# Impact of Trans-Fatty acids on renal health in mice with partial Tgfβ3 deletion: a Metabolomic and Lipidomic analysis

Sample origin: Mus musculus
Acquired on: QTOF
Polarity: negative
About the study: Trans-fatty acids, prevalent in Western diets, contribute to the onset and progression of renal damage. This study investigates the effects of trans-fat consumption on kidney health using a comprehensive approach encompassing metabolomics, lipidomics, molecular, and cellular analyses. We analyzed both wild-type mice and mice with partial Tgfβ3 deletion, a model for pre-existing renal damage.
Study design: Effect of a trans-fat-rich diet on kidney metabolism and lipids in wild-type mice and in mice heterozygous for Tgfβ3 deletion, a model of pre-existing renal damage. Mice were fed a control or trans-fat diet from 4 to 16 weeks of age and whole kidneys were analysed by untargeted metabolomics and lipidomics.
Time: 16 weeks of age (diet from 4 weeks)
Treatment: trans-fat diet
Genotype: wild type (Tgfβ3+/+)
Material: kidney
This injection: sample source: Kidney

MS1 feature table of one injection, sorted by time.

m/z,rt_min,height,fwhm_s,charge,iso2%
462.970,30.05,1.3e3,227,-,-
94.981,30.05,8.9e2,43,-,-
488.830,30.07,8.8e2,44,-,-
690.964,30.08,1.1e3,435,-,-
147.011,30.10,8.7e2,31,-,-
406.862,30.12,1.1e3,169,-,-
296.990,30.13,1.1e3,143,-,-
95.952,30.13,9.6e2,25,-,-
135.903,30.15,2.6e3,122,-,-
146.961,30.15,1.9e3,7,-,-
269.132,30.15,9.9e2,22,-,-
412.975,30.15,9.6e2,34,-,-
160.985,30.17,2.7e3,11,-,-
322.887,30.17,1.1e3,14,-,-
131.969,30.17,1.0e3,18,-,-
660.822,30.17,9.3e2,37,-,-
499.968,30.17,8.7e2,16,-,-
180.914,30.20,1.6e3,21,-,-
114.949,30.22,9.8e2,15,-,-
262.912,30.22,9.6e2,23,-,-
424.982,30.23,9.4e2,64,-,-
299.934,30.25,1.3e3,131,-,-
188.947,30.25,1.2e3,16,-,-
224.996,30.25,9.5e2,30,-,-
373.954,30.27,3.6e3,192,-,-
120.991,30.27,1.0e3,56,-,-
182.898,30.27,9.9e2,28,-,-
207.919,30.27,8.8e2,15,-,-
324.886,30.28,1.1e3,33,-,-
398.885,30.28,1.0e3,39,-,-
204.956,30.28,1.0e3,6,-,-
447.973,30.30,1.2e3,237,-,-
191.931,30.30,1.1e3,8,-,-
250.145,30.30,9.6e2,27,-,-
213.015,30.32,9.9e2,42,-,-
291.885,30.32,8.9e2,22,-,-
460.985,30.37,9.3e2,64,-,-
728.809,30.37,8.8e2,13,-,-
108.989,30.37,8.8e2,15,-,-
290.936,30.38,9.8e2,53,-,-
178.992,30.40,1.1e3,13,-,-
374.956,30.42,1.3e3,97,-,-
228.964,30.42,9.0e2,18,-,-
93.035,30.43,1.2e3,73,-,-
219.967,30.45,9.8e2,43,-,-
219.949,30.47,1.0e3,7,-,-
362.970,30.47,9.0e2,11,-,-
147.011,30.50,9.6e2,27,-,-
163.978,30.50,9.3e2,32,-,-
172.869,30.52,8.8e2,25,-,-
524.970,30.53,1.1e3,7,-,-
322.896,30.55,1.0e3,10,-,-
216.941,30.55,9.2e2,8,-,-
178.953,30.57,1.4e3,149,-,-
151.897,30.57,1.2e3,95,-,-
138.907,30.57,1.0e3,250,-,-
718.853,30.57,9.5e2,62,-,-
1049.935,30.57,9.0e2,124,-,-
137.902,30.58,9.2e2,18,-,-
146.960,30.60,2.1e3,22,-,-
137.899,30.65,9.7e2,8,-,-
174.997,30.67,9.7e2,35,-,-
532.018,30.68,1.3e3,299,-,-
290.936,30.68,9.7e2,41,-,-
270.979,30.68,9.5e2,6,-,-
521.990,30.68,9.0e2,61,-,-
510.980,30.70,9.3e2,26,-,-
789.945,30.70,8.7e2,60,-,-
988.929,30.72,2.7e3,310,-,-
375.951,30.72,1.9e3,231,-,-
1024.944,30.72,1.2e3,54,-,-
172.869,30.72,1.1e3,29,-,-
289.937,30.73,1.4e3,558,-,-
236.930,30.73,1.0e3,98,-,-
256.894,30.73,9.0e2,74,-,-
163.978,30.73,9.0e2,36,-,-
135.912,30.75,2.0e3,32,-,-
229.916,30.77,1.0e3,9,-,-
227.968,30.77,8.9e2,11,-,-
204.957,30.80,9.9e2,10,-,-
61.989,30.83,2.0e3,62,-,-
225.898,30.83,8.9e2,46,-,-
180.901,30.87,1.9e3,19,-,-
89.025,30.87,9.2e2,26,-,-
137.899,30.88,1.2e3,6,-,-
143.936,30.88,1.0e3,45,-,-
99.945,30.92,1.6e3,144,-,-
118.980,30.92,1.5e3,47,-,-
255.009,30.92,1.2e3,233,-,-
1038.926,30.93,2.1e3,313,-,-
94.981,30.95,9.1e2,70,-,-
412.969,30.95,9.0e2,10,-,-
424.983,30.95,8.9e2,40,-,-
131.996,30.97,1.4e3,231,-,-
412.975,30.97,9.5e2,44,-,-
143.941,30.97,9.3e2,9,-,-
213.916,30.97,9.1e2,9,-,-
778.954,30.98,9.9e2,107,-,-
610.971,30.98,9.1e2,9,-,-
297.901,31.00,9.2e2,87,-,-
278.912,31.02,1.2e3,287,-,-
640.967,31.02,9.3e2,30,-,-
294.886,31.02,8.8e2,52,-,-
97.005,31.03,1.2e3,84,-,-
499.969,31.03,1.0e3,22,-,-
227.967,31.03,9.1e2,11,-,-
284.931,31.03,8.9e2,14,-,-
129.938,31.05,1.1e3,79,-,-
165.938,31.05,9.8e2,48,-,-
132.868,31.07,3.8e3,335,-,-
328.955,31.07,1.9e3,185,-,-
188.948,31.07,1.3e3,49,-,-
254.934,31.10,1.8e3,284,-,-
458.001,31.10,1.7e3,187,-,-
365.890,31.10,1.2e3,111,-,-
152.978,31.10,1.0e3,90,-,-
371.901,31.12,1.0e3,126,-,-
806.976,31.12,1.0e3,70,-,-
266.151,31.12,9.5e2,10,-,-
263.870,31.12,9.1e2,18,-,-
152.901,31.13,9.3e2,125,-,-
374.956,31.15,1.1e3,60,-,-
186.980,31.18,1.1e3,164,-,-
522.966,31.18,9.8e2,23,-,-
521.991,31.20,9.0e2,4,-,-
530.867,31.20,9.0e2,27,-,-
119.945,31.22,9.4e2,16,-,-
147.940,31.22,8.9e2,57,-,-
412.970,31.25,1.0e3,7,-,-
370.002,31.25,8.9e2,43,-,-
178.953,31.27,1.4e3,41,-,-
231.932,31.27,1.4e3,143,-,-
228.964,31.27,9.5e2,24,-,-
154.992,31.28,1.9e3,24,-,-
145.894,31.28,1.3e3,16,-,-
136.863,31.30,1.7e3,224,-,-
213.916,31.30,8.9e2,21,-,-
187.943,31.33,1.1e3,96,-,-
233.945,31.33,1.1e3,45,-,-
97.005,31.33,1.1e3,45,-,-
92.921,31.35,3.0e3,515,-,-
188.944,31.35,1.1e3,12,-,-
322.890,31.35,9.9e2,24,-,-
213.016,31.35,9.3e2,40,-,-
269.131,31.35,9.3e2,26,-,-
134.988,31.35,9.3e2,15,-,-
160.976,31.37,2.4e3,83,-,-
137.903,31.37,9.6e2,14,-,-
229.916,31.37,9.1e2,11,-,-
1050.938,31.38,1.0e3,191,-,-
143.938,31.38,1.0e3,17,-,-
209.927,31.40,1.5e3,278,-,-
290.937,31.40,9.6e2,27,-,-
938.933,31.42,3.4e3,328,-,-
275.904,31.42,1.3e3,192,-,-
139.892,31.42,9.4e2,59,-,-
188.948,31.43,1.2e3,13,-,-
114.949,31.43,1.0e3,95,-,-
262.863,31.45,1.3e3,10,-,-
128.878,31.47,2.2e3,469,-,-
104.963,31.47,9.1e2,21,-,-
398.884,31.47,8.9e2,13,-,-
135.912,31.48,2.0e3,68,-,-
839.943,31.48,1.0e3,295,-,-
354.980,31.48,1.0e3,51,-,-
222.951,31.48,1.0e3,51,-,-
340.983,31.48,9.7e2,16,-,-
412.975,31.50,8.7e2,27,-,-
202.941,31.52,1.7e3,23,-,-
139.005,31.52,9.6e2,28,-,-
640.966,31.52,9.1e2,45,-,-
217.861,31.53,1.8e3,680,-,-
170.871,31.53,1.0e3,149,-,-
131.969,31.57,9.0e2,29,-,-
272.958,31.57,8.8e2,22,-,-
160.989,31.58,2.6e3,124,-,-
324.886,31.58,1.0e3,55,-,-
143.936,31.60,1.1e3,41,-,-
146.961,31.62,2.3e3,7,-,-
258.982,31.63,1.6e3,259,-,-
180.900,31.65,1.8e3,11,-,-
160.842,31.65,1.7e3,422,-,-
119.945,31.65,1.1e3,23,-,-
385.981,31.65,1.1e3,170,-,-
219.966,31.65,1.1e3,65,-,-
306.859,31.65,1.1e3,91,-,-
120.991,31.65,1.0e3,37,-,-
806.967,31.65,9.3e2,10,-,-
178.993,31.67,1.1e3,73,-,-
1024.943,31.67,9.9e2,75,-,-
522.967,31.67,9.0e2,68,-,-
134.960,31.68,9.6e2,13,-,-
152.901,31.68,9.3e2,21,-,-
375.843,31.70,9.3e2,13,-,-
696.968,31.70,8.9e2,78,-,-
329.029,31.72,1.3e3,193,-,-
163.978,31.72,8.8e2,11,-,-
188.944,31.73,1.1e3,19,-,-
939.935,31.73,1.0e3,265,-,-
365.892,31.73,9.3e2,12,-,-
